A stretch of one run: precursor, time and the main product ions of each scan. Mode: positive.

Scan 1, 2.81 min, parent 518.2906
mz;RelativeIntensity
87.0433;464
89.0598;4741
103.0393;444
107.0691;204
131.0702;181
133.0856;4523
177.1128;1878
178.1153;159
221.1381;900
265.1633;380
327.1948;172
459.2744;186
503.3054;9999
504.3098;1649

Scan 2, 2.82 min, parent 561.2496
mz;RelativeIntensity
169.0406;609
198.9968;530
254.0622;629
363.9465;629
368.8976;668
399.0225;609
467.2473;609
472.0243;845
494.1643;766
503.2316;609
526.8534;530
542.2282;609
559.2738;589
561.2486;9999

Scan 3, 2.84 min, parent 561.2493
mz;RelativeIntensity
89.0447;794
131.0711;823
133.0856;1676
214.9820;794
239.0567;823
281.0740;970
385.0299;1117
403.7100;1442
503.3023;853
505.3951;794
518.3011;765
544.2609;1030
547.3373;3794
561.2452;9999

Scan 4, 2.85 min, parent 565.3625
mz;RelativeIntensity
87.0447;372
89.0595;4263
107.0700;239
133.0857;5167
177.1131;1630
178.1155;338
221.1375;271
265.1641;438
397.2409;244
503.3121;341
547.3319;9999
548.3334;2565
549.3394;501
565.3607;4566

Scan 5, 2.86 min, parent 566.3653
mz;RelativeIntensity
87.0436;232
89.0599;2344
133.0857;2519
134.0890;195
177.1114;1328
221.1381;450
265.1629;201
309.1907;145
503.3055;141
547.3320;6201
548.3353;1553
549.3378;375
564.3589;9999
566.3654;570

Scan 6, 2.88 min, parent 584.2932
mz;RelativeIntensity
171.1149;539
251.1376;485
305.1620;727
319.1344;660
360.0875;539
389.4807;418
446.5030;471
477.0645;498
492.2074;539
525.2837;4229
526.2953;1536
565.0613;498
570.6086;633
584.2990;9999

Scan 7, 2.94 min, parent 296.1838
mz;RelativeIntensity
80.0542;1925
89.0599;9999
102.0687;2142
119.0834;1118
124.0830;1273
133.0845;5746
145.0812;714
154.9832;994
155.0993;2639
177.1161;2671
178.1150;1305
190.0822;962
214.9612;901
279.2325;745

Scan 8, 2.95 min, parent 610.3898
mz;RelativeIntensity
87.0437;259
89.0600;1865
131.0689;124
133.0858;1993
134.0876;126
177.1115;779
221.1393;239
265.1631;114
309.1946;117
591.3589;4389
592.3610;1174
593.3645;248
608.3850;9999
610.3913;835

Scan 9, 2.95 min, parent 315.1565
mz;RelativeIntensity
89.0608;1722
133.0853;1765
139.0555;520
155.1018;588
161.0623;954
163.0240;537
166.0905;861
183.0789;716
207.0521;1457
227.1025;529
251.0800;580
277.0922;801
293.1423;2412
315.1573;9999

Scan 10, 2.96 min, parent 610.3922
mz;RelativeIntensity
87.0445;252
89.0601;2893
90.0636;167
131.0703;217
133.0856;2693
134.0896;269
177.1111;1330
221.1387;516
309.1907;160
591.3575;3918
592.3622;1243
593.3671;238
608.3849;9999
610.3875;716

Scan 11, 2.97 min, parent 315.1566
mz;RelativeIntensity
89.0642;1260
112.0498;983
133.0852;831
183.0711;806
189.0440;831
221.1291;957
233.0642;856
242.0624;856
247.1418;1083
251.0828;1008
252.0872;1158
293.1440;2065
296.1710;1008
315.1545;9999

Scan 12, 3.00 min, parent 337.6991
mz;RelativeIntensity
89.0608;6721
133.0861;8742
144.0775;8182
174.0746;2229
177.1108;2612
183.0781;2821
188.1018;6860
210.1195;2437
233.0680;5260
251.0792;3727
254.1373;2263
315.1587;9999
329.1709;2647
329.6818;2821

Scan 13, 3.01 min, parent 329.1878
mz;RelativeIntensity
89.0602;9999
111.0736;1097
133.0848;4450
144.0767;2355
166.0899;5161
177.1121;3452
178.1146;1355
188.1001;1903
205.0343;1097
209.1003;1032
210.1165;1194
217.1138;1129
283.1734;1355
304.9010;1129

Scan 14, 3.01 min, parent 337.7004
mz;RelativeIntensity
89.0599;9999
90.0628;1340
133.0875;2461
144.0786;3709
166.0905;4549
177.1116;1697
188.1025;3644
207.0496;1308
210.1152;1355
221.1345;1402
233.0681;1215
318.6971;1558
329.1881;3787
329.6921;1480

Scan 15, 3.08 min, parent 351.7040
mz;RelativeIntensity
89.0621;9999
124.0539;1852
131.0668;2010
133.0852;8251
144.0790;4179
167.0957;1587
177.1170;4973
191.0914;2010
210.1181;5712
221.1302;2910
227.2027;4233
255.9119;1640
283.0056;1587
344.9570;1904

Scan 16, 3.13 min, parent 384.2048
mz;RelativeIntensity
89.0612;3752
133.0837;1809
144.0765;2236
166.0895;2281
177.1088;1382
188.1051;1775
189.0977;674
210.1170;764
221.1433;752
251.0772;775
373.2148;1258
373.7130;1315
381.6937;876
384.2029;9999

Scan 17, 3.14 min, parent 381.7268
mz;RelativeIntensity
89.0598;9999
102.0677;1263
124.0816;1220
133.0845;6284
144.0776;2041
166.0891;3618
177.1121;4751
188.1020;1544
210.1127;1210
232.1324;1727
362.2279;2041
362.7271;3564
373.2148;2959
373.7153;1220

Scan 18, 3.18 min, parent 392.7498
mz;RelativeIntensity
80.0554;1175
89.0596;9999
107.0686;1200
124.0804;2553
133.0853;6742
134.0907;1520
155.0990;1673
177.1128;7201
195.1198;868
199.1240;868
221.1359;3613
384.2348;2439
384.7353;1226
391.2012;1749

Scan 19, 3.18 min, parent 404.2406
mz;RelativeIntensity
89.0598;9999
124.0808;1660
133.0850;6493
144.0772;2032
166.0908;3545
177.1115;2466
188.1037;2849
210.1141;2342
221.1376;2168
233.0702;1326
254.1435;1251
381.1924;1438
395.2285;6640
395.7279;1784

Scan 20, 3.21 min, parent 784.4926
mz;RelativeIntensity
89.0595;2103
133.0852;6201
176.1001;687
444.8492;1030
473.0404;773
559.1227;837
618.2039;987
680.8943;773
767.4508;901
767.4825;858
768.4660;1116
781.4537;1094
782.1487;729
784.4959;9999

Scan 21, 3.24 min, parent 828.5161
mz;RelativeIntensity
87.0401;475
89.0595;3117
107.0514;510
117.0848;394
131.0732;498
133.0851;4182
161.1375;464
175.1025;417
177.1121;1286
388.4312;440
610.9491;371
761.2047;394
811.5104;672
828.5210;9999

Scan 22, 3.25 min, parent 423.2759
mz;RelativeIntensity
89.0608;8212
102.0685;2333
103.0360;2780
124.0843;2268
133.0852;7094
177.1138;9999
221.1369;4760
243.1545;4314
265.1583;3227
283.1684;2746
406.2512;5112
406.7509;2173
415.2595;2524
417.7462;1981

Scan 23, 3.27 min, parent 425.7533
mz;RelativeIntensity
80.0551;2409
87.0418;2160
89.0599;9389
103.0364;1772
124.0809;2077
131.0733;2355
133.0868;9999
154.0901;1938
155.0986;2132
166.0886;1966
177.1134;5595
188.1060;2549
221.1378;1772
406.2460;2189

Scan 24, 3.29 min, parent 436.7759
mz;RelativeIntensity
87.0454;717
89.0590;8700
133.0849;9999
155.0983;1488
166.0877;825
177.1126;6074
199.1271;2883
212.1389;866
221.1386;2219
243.1493;961
265.1665;1150
309.1822;947
391.7359;677
428.2621;2719

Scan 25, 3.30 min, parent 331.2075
mz;RelativeIntensity
149.0610;410
167.0680;270
188.0245;370
195.0150;200
202.0973;300
229.0817;220
241.0323;230
247.0837;260
258.1974;220
275.1662;210
285.0737;320
293.1367;240
329.1875;1268
331.2092;9999

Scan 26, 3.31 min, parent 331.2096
mz;RelativeIntensity
146.1005;352
183.0995;231
185.1149;342
188.0677;261
191.0676;261
193.0723;452
225.0936;291
245.9759;372
246.7816;392
267.0547;281
297.1428;241
307.0434;452
329.1908;1367
331.2106;9999

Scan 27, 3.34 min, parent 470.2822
mz;RelativeIntensity
89.0606;9999
133.0852;5888
144.0768;2810
155.1008;1044
177.1131;3903
188.1065;2590
221.1397;2036
243.1552;1005
276.1598;1391
450.2746;1830
450.7771;1417
461.2686;2900
461.7681;2397
462.2686;1456

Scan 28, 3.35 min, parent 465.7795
mz;RelativeIntensity
89.0610;9999
103.0385;1601
133.0839;5717
147.0643;1438
175.0983;2190
177.1079;1666
265.1425;1405
265.1628;2353
283.1951;1340
406.2506;1471
450.2745;1993
450.7757;1896
458.7908;2549
459.2888;1797

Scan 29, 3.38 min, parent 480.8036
mz;RelativeIntensity
89.0594;9999
102.0680;810
119.0457;627
133.0855;6327
135.1000;915
144.0784;823
155.1008;1020
177.1121;5161
195.1196;928
199.1254;1189
221.1404;2783
251.1485;666
265.1672;758
472.2882;732

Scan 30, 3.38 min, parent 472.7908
mz;RelativeIntensity
80.0566;2534
87.0428;2846
89.0583;7084
102.0674;1423
103.0380;3159
124.0802;2846
133.0858;9999
134.0896;3576
177.1105;8334
219.1202;1389
221.1380;3159
227.0692;1423
457.2682;1666
465.7802;1459

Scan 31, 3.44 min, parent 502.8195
mz;RelativeIntensity
89.0577;4614
102.0694;1833
103.0371;2464
131.0731;1289
133.0851;9999
164.1066;2464
177.1130;3925
208.1398;1433
221.1366;1691
243.1485;3352
265.1673;1490
371.2403;1089
388.7339;1060
481.2741;1031

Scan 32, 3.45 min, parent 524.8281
mz;RelativeIntensity
89.0603;9999
102.0670;1944
124.0821;1351
133.0840;8852
155.0981;2425
168.1013;1130
177.1114;8813
199.1262;4240
221.1382;3796
243.1517;1426
265.1644;2019
274.1825;1092
353.2108;1315
523.2725;3239

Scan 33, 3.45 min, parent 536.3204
mz;RelativeIntensity
89.0604;9999
133.0858;6645
166.0905;3855
177.1120;9877
199.1289;2169
221.1396;2978
254.1470;1997
516.3199;2048
516.8195;2478
524.8308;3269
525.8335;2563
527.3074;3305
527.8077;3217
536.3212;2634

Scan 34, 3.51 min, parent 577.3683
mz;RelativeIntensity
87.0436;1452
89.0606;4807
133.0856;9999
175.0938;1319
177.1102;2773
221.1373;2385
232.1311;1258
254.1431;1404
276.1523;1876
568.8555;7494
569.3542;3813
569.8525;1501
571.3318;2033
577.3688;5522

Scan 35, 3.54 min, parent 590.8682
mz;RelativeIntensity
87.0413;1219
89.0610;7597
91.0741;968
124.0816;1416
133.0843;9999
144.0755;2473
161.1168;950
177.1122;5356
221.1355;5717
243.1558;2812
265.1621;2634
317.7030;1003
397.2401;1308
589.3235;2741

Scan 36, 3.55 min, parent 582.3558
mz;RelativeIntensity
87.0409;950
89.0597;8285
102.0681;1225
133.0855;9999
134.0925;2663
155.0968;2802
177.1135;5082
188.1052;1317
199.1257;1424
243.1509;1179
276.1571;1149
439.2477;1118
575.8485;1608
579.8226;1149

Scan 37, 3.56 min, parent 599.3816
mz;RelativeIntensity
89.0592;5390
133.0855;9999
144.0776;1326
177.1132;4875
188.1023;1433
221.1391;3596
232.1292;1470
317.7043;1983
590.8705;8520
591.3702;5327
591.8778;2556
593.3436;2544
593.8519;1816
599.3857;6572

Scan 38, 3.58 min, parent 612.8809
mz;RelativeIntensity
87.0424;1334
89.0593;9237
90.0601;867
131.0758;1109
133.0853;9999
177.1104;3310
221.1370;1144
274.1789;849
302.9898;849
309.1920;1387
311.1709;884
604.3755;1421
611.3338;4021
612.8817;1993

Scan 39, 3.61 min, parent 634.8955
mz;RelativeIntensity
87.0428;1308
89.0600;9999
124.0806;2149
133.0869;5746
135.1030;1518
144.0816;1612
177.1137;2639
199.1246;1472
210.1181;1753
221.1325;1472
265.1682;2383
631.8691;1378
633.3336;2009
634.8956;3925

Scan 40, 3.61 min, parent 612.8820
mz;RelativeIntensity
89.0600;9999
124.0812;2119
133.0852;4204
166.0954;2517
177.1099;2815
221.1412;2981
239.1518;1987
295.6922;2318
298.1645;2417
564.7747;1589
567.3040;1457
604.3562;1457
609.3483;1854
612.8764;2683

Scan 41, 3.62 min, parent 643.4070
mz;RelativeIntensity
89.0594;4548
102.0666;1084
133.0855;8188
175.0985;998
177.1123;2531
221.1423;1449
230.1519;923
232.1350;1148
634.8947;5742
635.3971;4882
635.9070;2016
637.3763;1052
637.8740;1255
643.4097;9999

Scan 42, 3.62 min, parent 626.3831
mz;RelativeIntensity
89.0611;564
133.0853;1066
155.1001;742
177.1120;907
221.1375;607
274.9315;582
541.0078;919
622.0323;754
622.9532;778
623.0326;9999
623.8705;582
624.0348;1765
624.3726;962
624.8761;803

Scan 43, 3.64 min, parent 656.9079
mz;RelativeIntensity
89.0601;9999
133.0856;6103
177.1117;7201
221.1333;2739
243.1488;2411
252.1818;1459
265.1667;1666
283.1455;1310
295.6944;1964
569.2844;1220
648.3848;2351
653.8686;3332
655.3528;3691
656.9105;4106

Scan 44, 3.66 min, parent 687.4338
mz;RelativeIntensity
80.0554;789
89.0601;3186
133.0854;6650
144.0750;950
177.1107;2734
210.1206;789
221.1404;2091
265.1683;1199
295.6891;1082
678.9197;3947
679.4182;3610
679.9149;1871
681.9110;1096
687.4355;9999

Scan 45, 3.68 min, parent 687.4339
mz;RelativeIntensity
87.0452;1122
89.0601;6254
133.0871;5468
174.1422;962
177.1115;5410
221.1354;1302
364.2038;1042
421.0348;982
678.9158;3247
679.4210;3366
679.9229;2364
681.4019;1243
685.9063;982
687.4319;9999

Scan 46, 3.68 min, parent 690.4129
mz;RelativeIntensity
89.0612;3598
102.0673;3218
133.0844;9999
144.0772;2319
155.1002;3633
221.1348;2215
678.9284;2110
679.4343;4603
679.9235;1869
681.4013;2940
682.4092;2803
687.4327;8581
687.9208;7439
690.4125;3566

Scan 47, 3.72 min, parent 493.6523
mz;RelativeIntensity
87.0391;1330
89.0602;7314
124.0813;1551
133.0857;9999
144.0788;1232
168.1080;1232
175.0985;1207
177.1076;3325
188.0997;1404
199.1225;3005
210.1187;3276
254.1570;1305
425.2313;1970
479.2687;1207

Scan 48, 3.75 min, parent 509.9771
mz;RelativeIntensity
89.0598;7646
102.0675;3069
133.0850;9999
144.0773;4257
155.0975;2079
177.1103;3342
188.1019;1857
199.1262;1857
210.1164;2549
215.1300;3564
221.1389;4406
254.1438;2425
479.2871;1683
506.2914;1485

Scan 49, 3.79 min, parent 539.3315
mz;RelativeIntensity
89.0592;6318
133.0850;9999
144.0746;2920
152.0597;1618
155.1022;2983
166.0924;2158
177.1131;7109
215.1255;5014
221.1413;4760
232.1310;1904
243.1513;2158
254.1325;2729
265.1661;4443
309.1743;1650

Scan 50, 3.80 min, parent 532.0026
mz;RelativeIntensity
89.0601;5156
123.0703;1415
133.0850;9999
134.0898;1698
144.0818;2452
166.0925;2138
177.1134;9057
199.1265;4057
210.1169;1604
221.1400;2043
230.1547;1257
232.1282;1321
242.1651;1792
254.1435;1352

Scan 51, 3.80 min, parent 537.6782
mz;RelativeIntensity
80.0539;2217
89.0595;9999
115.0719;1455
124.0805;1501
133.0852;8730
177.1118;6811
188.1067;1593
199.1255;3117
221.1357;3464
252.1491;1224
298.1573;1385
347.7071;1201
528.3387;1501
535.2628;1432

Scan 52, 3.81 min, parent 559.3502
mz;RelativeIntensity
125.0955;622
177.1124;1160
197.1113;605
215.1264;9999
216.1336;1432
259.1522;2676
303.1814;1415
391.2376;622
523.3105;1577
524.3174;1091
541.3221;3818
542.3273;853
557.3108;827
559.3534;1288

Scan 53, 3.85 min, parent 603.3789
mz;RelativeIntensity
89.0598;1044
133.0864;402
177.1089;543
189.1154;395
215.1275;9999
216.1292;1290
241.1449;889
259.1581;1749
303.1828;670
347.2072;1065
523.3201;550
567.3365;1318
585.3453;2016
603.3766;1142

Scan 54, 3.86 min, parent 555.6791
mz;RelativeIntensity
89.0597;9999
102.0674;2445
133.0852;6674
166.0924;1786
177.0883;2032
177.1119;4038
199.1261;3791
215.1283;3654
221.1405;1703
252.9888;1291
464.7593;1401
468.0966;1208
541.3190;1099
547.6742;1099

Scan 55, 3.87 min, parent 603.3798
mz;RelativeIntensity
89.0599;907
133.0837;1036
177.1144;829
215.1265;9999
216.1311;1218
217.1358;907
259.1537;1736
270.8481;622
330.2000;609
567.3463;1567
568.3488;648
585.3347;1256
601.3245;660
603.3755;2124

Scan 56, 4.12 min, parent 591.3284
mz;RelativeIntensity
133.0847;2214
199.1255;1074
239.1451;1006
298.9169;828
299.1363;1544
305.8441;1074
373.1718;783
465.2350;783
466.2282;1633
466.2498;1230
467.2378;1052
587.0867;828
589.3109;806
591.3309;9999

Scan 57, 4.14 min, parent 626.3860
mz;RelativeIntensity
133.0854;970
172.9812;385
199.1322;1578
245.9354;553
248.9162;461
287.9471;428
289.9391;417
331.9506;537
456.9922;439
540.0179;466
541.0156;1111
559.0104;380
623.0301;9999
624.0309;3139

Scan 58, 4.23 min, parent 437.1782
mz;RelativeIntensity
157.1119;732
175.1119;1097
213.1478;589
235.1325;3252
236.1349;1138
260.9309;793
267.1245;671
291.1643;610
298.1700;630
304.9741;610
317.1381;1626
331.1272;691
377.1531;4145
437.1807;9999

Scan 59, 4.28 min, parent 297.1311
mz;RelativeIntensity
133.0667;709
166.9136;405
215.1331;759
237.0948;633
238.1153;709
251.2344;582
261.1147;785
273.0786;734
295.1452;709
297.1335;9999

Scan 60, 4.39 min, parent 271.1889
mz;RelativeIntensity
119.0787;735
138.0891;1059
150.0117;1088
187.0931;794
188.9707;1088
221.2289;1000
236.9913;1206
246.9039;647
246.9868;676
271.1880;9999

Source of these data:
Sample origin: Homo sapiens
MS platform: maXis impact HD
Material: stool (fecal swab)
Extract: 90% ethanol-water
Method: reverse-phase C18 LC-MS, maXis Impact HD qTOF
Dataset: American Gut Phase 1 - Metabolomics
